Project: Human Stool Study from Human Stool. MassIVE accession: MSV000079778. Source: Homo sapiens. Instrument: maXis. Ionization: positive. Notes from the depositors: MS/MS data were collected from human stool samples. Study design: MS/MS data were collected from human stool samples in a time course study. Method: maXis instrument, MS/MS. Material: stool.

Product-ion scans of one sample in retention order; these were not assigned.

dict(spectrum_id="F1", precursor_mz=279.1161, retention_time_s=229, msms={116.9638: 0.317, 138.0318: 1.000, 147.0363: 0.778, 160.0445: 0.308, 160.9884: 0.558, 179.0006: 0.710, 182.0586: 0.307, 203.0007: 0.271, 205.0151: 0.992, 249.0409: 0.706})

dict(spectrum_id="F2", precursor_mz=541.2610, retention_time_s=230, msms={199.1790: 0.019, 210.1279: 0.020, 243.7256: 0.015, 325.3323: 0.015, 481.2600: 0.055, 482.2656: 0.032, 496.2451: 0.016, 535.8654: 0.016, 539.2664: 0.266, 541.2620: 1.000})

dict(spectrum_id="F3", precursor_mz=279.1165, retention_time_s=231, msms={116.9635: 0.304, 138.0307: 0.792, 147.0372: 0.571, 160.0456: 0.307, 160.9917: 0.342, 178.9985: 0.570, 203.0023: 0.225, 205.0147: 1.000, 231.0290: 0.253, 249.0413: 0.397})

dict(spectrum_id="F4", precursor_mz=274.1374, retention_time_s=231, msms={111.0405: 0.708, 119.0284: 0.552, 145.0178: 0.785, 146.9914: 0.556, 161.0631: 0.731, 164.9982: 1.000, 174.9928: 0.579, 183.0813: 0.534, 233.0704: 0.695, 272.1350: 0.870})

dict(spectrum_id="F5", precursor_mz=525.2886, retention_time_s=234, msms={524.3173: 0.008, 525.2171: 0.005, 525.2880: 1.000})

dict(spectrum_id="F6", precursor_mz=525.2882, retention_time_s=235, msms={442.2663: 0.008, 525.2876: 1.000})

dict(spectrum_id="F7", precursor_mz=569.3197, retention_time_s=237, msms={293.1436: 0.015, 569.3207: 1.000})

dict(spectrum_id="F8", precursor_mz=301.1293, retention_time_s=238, msms={116.9637: 0.304, 138.0318: 0.895, 147.0373: 0.632, 160.0459: 0.392, 160.9879: 0.458, 179.0003: 0.635, 182.0593: 0.245, 205.0150: 1.000, 249.0414: 0.562, 293.0672: 0.293})

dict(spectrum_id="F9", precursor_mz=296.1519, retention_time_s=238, msms={111.0413: 1.000, 120.0463: 0.584, 145.0180: 0.940, 149.0049: 0.904, 189.0414: 0.952, 193.0668: 0.888, 207.0539: 0.748, 233.0715: 0.680, 251.0808: 0.600, 252.0824: 0.680})

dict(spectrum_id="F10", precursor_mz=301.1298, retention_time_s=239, msms={116.9631: 0.293, 138.0321: 1.000, 147.0376: 0.680, 160.0453: 0.298, 160.9883: 0.582, 179.0001: 0.465, 182.0615: 0.180, 205.0141: 0.773, 249.0400: 0.644, 293.0668: 0.397})

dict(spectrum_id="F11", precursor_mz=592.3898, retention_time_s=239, msms={133.0849: 1.000, 136.0833: 0.172, 177.1116: 0.493, 211.1579: 0.160, 229.1571: 0.231, 278.1639: 0.160, 495.1692: 0.188, 547.3331: 0.497, 571.3003: 0.182, 592.3924: 0.752})

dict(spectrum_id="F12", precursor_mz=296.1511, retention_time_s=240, msms={117.9631: 0.676, 120.0455: 0.658, 145.0185: 1.000, 148.0562: 0.547, 163.0273: 0.907, 171.0166: 0.538, 189.0457: 0.645, 195.0915: 0.520, 233.0653: 0.862, 249.1081: 0.520})

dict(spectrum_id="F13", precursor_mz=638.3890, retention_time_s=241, msms={327.6786: 0.027, 328.1801: 0.018, 331.2079: 0.017, 336.6859: 0.017, 337.1788: 0.019, 569.3126: 0.187, 570.3209: 0.040, 571.3239: 0.017, 601.2480: 0.019, 638.3885: 1.000})

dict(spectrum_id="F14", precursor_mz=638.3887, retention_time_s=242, msms={173.0633: 0.008, 327.6849: 0.018, 328.1788: 0.010, 336.6834: 0.008, 343.7934: 0.007, 359.4435: 0.007, 386.1357: 0.007, 569.3157: 0.048, 570.3197: 0.015, 638.3881: 1.000})

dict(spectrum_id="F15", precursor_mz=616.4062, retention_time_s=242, msms={150.0910: 0.410, 173.1319: 0.948, 176.1055: 0.404, 209.1270: 0.386, 235.1440: 0.563, 258.1850: 1.000, 261.1588: 0.536, 287.1751: 0.406, 343.2378: 0.293, 598.3944: 0.594})

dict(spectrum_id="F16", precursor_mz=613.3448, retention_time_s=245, msms={613.3461: 1.000})

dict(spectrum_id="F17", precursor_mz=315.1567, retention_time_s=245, msms={145.0172: 0.624, 161.0638: 0.403, 163.0268: 0.333, 189.0429: 0.606, 207.0534: 0.559, 233.0692: 0.959, 251.0797: 0.455, 277.0953: 0.533, 293.1421: 0.439, 315.1564: 1.000})

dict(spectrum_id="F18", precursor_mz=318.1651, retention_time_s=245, msms={145.0168: 0.632, 161.0643: 0.420, 163.0303: 0.388, 189.0435: 1.000, 193.0667: 0.394, 207.0535: 0.409, 233.0677: 0.553, 234.0690: 0.375, 315.6584: 0.836, 316.1550: 0.440})

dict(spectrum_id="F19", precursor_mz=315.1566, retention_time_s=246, msms={145.0163: 0.504, 161.0647: 0.253, 163.0268: 0.380, 189.0423: 0.527, 207.0526: 0.508, 233.0692: 0.633, 251.0799: 0.323, 277.0946: 0.522, 293.1440: 0.327, 315.1570: 1.000})

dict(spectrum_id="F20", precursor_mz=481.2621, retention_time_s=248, msms={110.0728: 0.064, 120.0971: 0.053, 327.6761: 0.069, 333.0938: 0.047, 382.1928: 0.051, 383.2164: 0.083, 410.3015: 0.053, 467.2136: 0.050, 479.2462: 0.537, 481.2618: 1.000})

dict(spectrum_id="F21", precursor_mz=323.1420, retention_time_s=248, msms={138.0320: 1.000, 147.0372: 0.676, 158.9742: 0.214, 160.0448: 0.439, 160.9894: 0.258, 179.0007: 0.531, 205.0156: 0.586, 231.0297: 0.221, 249.0435: 0.337, 293.0666: 0.361})

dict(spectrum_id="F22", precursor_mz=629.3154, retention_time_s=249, msms={436.1512: 0.021, 569.3129: 0.109, 570.3210: 0.038, 627.3185: 1.000, 629.3146: 0.415})

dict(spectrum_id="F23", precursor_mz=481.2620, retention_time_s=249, msms={120.0893: 0.113, 129.1011: 0.081, 144.9718: 0.061, 153.0577: 0.071, 239.1055: 0.061, 328.1855: 0.115, 383.2196: 0.068, 402.7152: 0.062, 479.2457: 0.411, 481.2617: 1.000})

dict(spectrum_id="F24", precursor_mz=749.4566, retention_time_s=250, msms={227.1097: 0.011, 354.2393: 0.009, 383.7160: 0.012, 502.4278: 0.010, 507.2616: 0.010, 613.3380: 0.034, 614.3426: 0.023, 630.2123: 0.010, 747.8207: 0.010, 749.4584: 1.000})

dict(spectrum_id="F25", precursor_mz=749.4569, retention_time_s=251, msms={155.0701: 0.007, 375.7140: 0.006, 392.6666: 0.006, 394.1700: 0.006, 548.9251: 0.005, 586.0057: 0.005, 613.3363: 0.013, 702.9894: 0.006, 746.4382: 0.011, 749.4568: 1.000})

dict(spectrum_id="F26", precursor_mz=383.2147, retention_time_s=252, msms={189.0850: 0.419, 236.1162: 0.158, 261.1224: 0.145, 298.1629: 0.169, 313.1988: 0.139, 331.6819: 0.213, 340.6886: 0.172, 374.2100: 0.975, 374.7096: 0.215, 383.2139: 1.000})

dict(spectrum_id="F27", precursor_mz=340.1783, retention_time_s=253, msms={133.0857: 0.286, 145.0176: 0.388, 163.0274: 0.465, 207.0524: 0.429, 233.0665: 0.382, 251.0813: 0.298, 277.0949: 0.420, 321.1197: 0.341, 337.6701: 1.000, 340.1768: 0.635})

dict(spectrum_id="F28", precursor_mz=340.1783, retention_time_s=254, msms={133.0839: 0.409, 145.0175: 0.366, 161.0635: 0.330, 163.0304: 0.355, 233.0687: 0.481, 240.1079: 0.392, 315.6582: 0.324, 337.6679: 0.670, 338.1723: 0.413, 340.1784: 1.000})

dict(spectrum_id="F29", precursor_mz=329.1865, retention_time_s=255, msms={133.0848: 0.984, 144.0757: 0.344, 177.1113: 1.000, 178.1157: 0.342, 189.0868: 0.450, 200.1038: 0.323, 236.1201: 0.258, 285.1545: 0.688, 306.1832: 0.285, 327.6791: 0.466})

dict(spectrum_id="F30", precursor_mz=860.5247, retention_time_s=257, msms={253.1654: 0.008, 317.1774: 0.009, 434.6992: 0.009, 438.7523: 0.015, 446.7295: 0.008, 540.1396: 0.008, 578.2026: 0.008, 772.3873: 0.010, 815.6578: 0.009, 860.5237: 1.000})
